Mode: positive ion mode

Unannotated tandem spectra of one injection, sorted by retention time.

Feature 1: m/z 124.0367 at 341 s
MZ=123.047 | h=9; MZ=123.090 | h=9; MZ=124.037 | h=100; MZ=124.085 | h=71

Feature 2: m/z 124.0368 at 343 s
MZ=99.943 | h=8; MZ=124.039 | h=100

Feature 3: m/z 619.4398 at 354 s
MZ=87.041 | h=3; MZ=89.058 | h=5; MZ=131.957 | h=5; MZ=141.019 | h=4
MZ=150.032 | h=7; MZ=206.998 | h=3; MZ=211.151 | h=3; MZ=243.947 | h=5
MZ=245.938 | h=4; MZ=247.930 | h=7; MZ=254.924 | h=3; MZ=261.004 | h=4
MZ=287.949 | h=5; MZ=288.921 | h=5; MZ=289.042 | h=5; MZ=289.935 | h=3
MZ=315.195 | h=3; MZ=331.946 | h=8; MZ=344.047 | h=4; MZ=393.966 | h=4
MZ=400.992 | h=4; MZ=430.180 | h=3; MZ=437.233 | h=3; MZ=439.211 | h=3
MZ=439.242 | h=5; MZ=545.372 | h=4; MZ=559.048 | h=5; MZ=619.442 | h=100

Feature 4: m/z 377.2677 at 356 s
MZ=89.053 | h=12; MZ=101.061 | h=8; MZ=109.097 | h=12; MZ=123.040 | h=9
MZ=130.844 | h=9; MZ=131.045 | h=8; MZ=133.085 | h=14; MZ=207.054 | h=5
MZ=211.996 | h=9; MZ=217.068 | h=9; MZ=223.980 | h=7; MZ=236.987 | h=8
MZ=337.204 | h=5; MZ=339.211 | h=7; MZ=377.269 | h=100

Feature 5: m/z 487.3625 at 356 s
MZ=147.080 | h=3; MZ=160.062 | h=3; MZ=161.096 | h=6; MZ=177.076 | h=3
MZ=213.018 | h=7; MZ=235.025 | h=5; MZ=248.170 | h=4; MZ=253.183 | h=3
MZ=266.146 | h=4; MZ=283.155 | h=3; MZ=337.192 | h=3; MZ=337.267 | h=4
MZ=344.929 | h=3; MZ=377.157 | h=8; MZ=381.209 | h=4; MZ=397.129 | h=5
MZ=444.320 | h=4; MZ=487.363 | h=100

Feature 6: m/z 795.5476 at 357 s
MZ=98.987 | h=5; MZ=129.095 | h=3; MZ=133.017 | h=3; MZ=140.971 | h=3
MZ=145.059 | h=2; MZ=184.218 | h=3; MZ=252.009 | h=3; MZ=255.229 | h=3
MZ=301.223 | h=3; MZ=316.015 | h=3; MZ=337.205 | h=7; MZ=377.268 | h=2
MZ=378.270 | h=3; MZ=439.171 | h=4; MZ=439.242 | h=5; MZ=443.102 | h=2
MZ=446.264 | h=4; MZ=461.224 | h=3; MZ=499.240 | h=3; MZ=579.140 | h=3
MZ=597.042 | h=4; MZ=626.356 | h=4; MZ=643.344 | h=2; MZ=662.378 | h=5
MZ=775.515 | h=3; MZ=784.953 | h=6; MZ=791.485 | h=3; MZ=795.544 | h=100

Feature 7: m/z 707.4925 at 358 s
MZ=80.947 | h=2; MZ=101.060 | h=2; MZ=123.040 | h=3; MZ=127.148 | h=2
MZ=183.033 | h=3; MZ=199.129 | h=2; MZ=215.058 | h=2; MZ=236.162 | h=2
MZ=301.175 | h=3; MZ=311.138 | h=3; MZ=337.102 | h=2; MZ=371.156 | h=2
MZ=377.264 | h=2; MZ=381.165 | h=2; MZ=393.232 | h=2; MZ=399.084 | h=2
MZ=401.297 | h=2; MZ=419.183 | h=2; MZ=461.384 | h=3; MZ=557.319 | h=2
MZ=623.029 | h=2; MZ=649.399 | h=2; MZ=687.536 | h=4; MZ=696.409 | h=1
MZ=704.493 | h=2; MZ=707.491 | h=100

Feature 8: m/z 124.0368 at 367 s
MZ=113.962 | h=13; MZ=116.974 | h=6; MZ=121.962 | h=5; MZ=124.039 | h=100

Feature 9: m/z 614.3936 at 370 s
MZ=89.062 | h=3; MZ=97.100 | h=3; MZ=111.126 | h=2; MZ=115.071 | h=3
MZ=125.133 | h=3; MZ=131.070 | h=3; MZ=135.119 | h=2; MZ=144.076 | h=6
MZ=161.111 | h=2; MZ=166.090 | h=6; MZ=167.092 | h=3; MZ=177.107 | h=4
MZ=180.999 | h=2; MZ=232.131 | h=4; MZ=233.074 | h=3; MZ=243.122 | h=2
MZ=283.176 | h=3; MZ=287.223 | h=3; MZ=308.730 | h=5; MZ=375.199 | h=3
MZ=377.218 | h=3; MZ=379.247 | h=3; MZ=400.285 | h=3; MZ=421.232 | h=3
MZ=545.343 | h=3; MZ=569.294 | h=4; MZ=611.899 | h=5; MZ=614.393 | h=100

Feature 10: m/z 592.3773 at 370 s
MZ=85.103 | h=8; MZ=89.058 | h=15; MZ=91.069 | h=3; MZ=102.067 | h=4
MZ=133.085 | h=14; MZ=146.092 | h=4; MZ=155.096 | h=8; MZ=166.090 | h=9
MZ=177.117 | h=7; MZ=178.116 | h=3; MZ=199.123 | h=7; MZ=201.116 | h=3
MZ=210.119 | h=6; MZ=213.098 | h=5; MZ=233.154 | h=7; MZ=283.081 | h=4
MZ=286.227 | h=4; MZ=333.181 | h=4; MZ=334.185 | h=3; MZ=427.285 | h=3
MZ=429.275 | h=3; MZ=506.872 | h=3; MZ=523.264 | h=3; MZ=550.966 | h=4
MZ=568.038 | h=4; MZ=585.389 | h=3; MZ=589.367 | h=9; MZ=592.377 | h=100

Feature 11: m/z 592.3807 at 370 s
MZ=89.060 | h=1; MZ=97.099 | h=1; MZ=111.114 | h=1; MZ=117.092 | h=1
MZ=133.085 | h=4; MZ=144.077 | h=3; MZ=155.098 | h=3; MZ=166.090 | h=3
MZ=177.112 | h=4; MZ=188.106 | h=1; MZ=195.212 | h=1; MZ=210.117 | h=2
MZ=218.112 | h=1; MZ=251.083 | h=1; MZ=254.141 | h=1; MZ=265.168 | h=1
MZ=276.160 | h=1; MZ=286.213 | h=1; MZ=333.182 | h=1; MZ=483.281 | h=1
MZ=569.313 | h=1; MZ=578.354 | h=1; MZ=589.360 | h=2; MZ=589.447 | h=2
MZ=590.408 | h=2; MZ=592.379 | h=100

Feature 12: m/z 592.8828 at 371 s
MZ=87.046 | h=8; MZ=97.100 | h=8; MZ=105.071 | h=10; MZ=133.083 | h=20
MZ=143.071 | h=14; MZ=162.990 | h=10; MZ=166.087 | h=20; MZ=182.084 | h=8
MZ=188.106 | h=10; MZ=211.117 | h=8; MZ=285.175 | h=8; MZ=286.217 | h=8
MZ=296.004 | h=9; MZ=314.897 | h=9; MZ=333.192 | h=11; MZ=347.163 | h=11
MZ=389.324 | h=8; MZ=423.242 | h=8; MZ=448.245 | h=8; MZ=459.989 | h=8
MZ=484.306 | h=12; MZ=570.368 | h=11; MZ=570.862 | h=15; MZ=577.867 | h=13
MZ=589.354 | h=8; MZ=589.416 | h=11; MZ=590.474 | h=8; MZ=592.880 | h=100
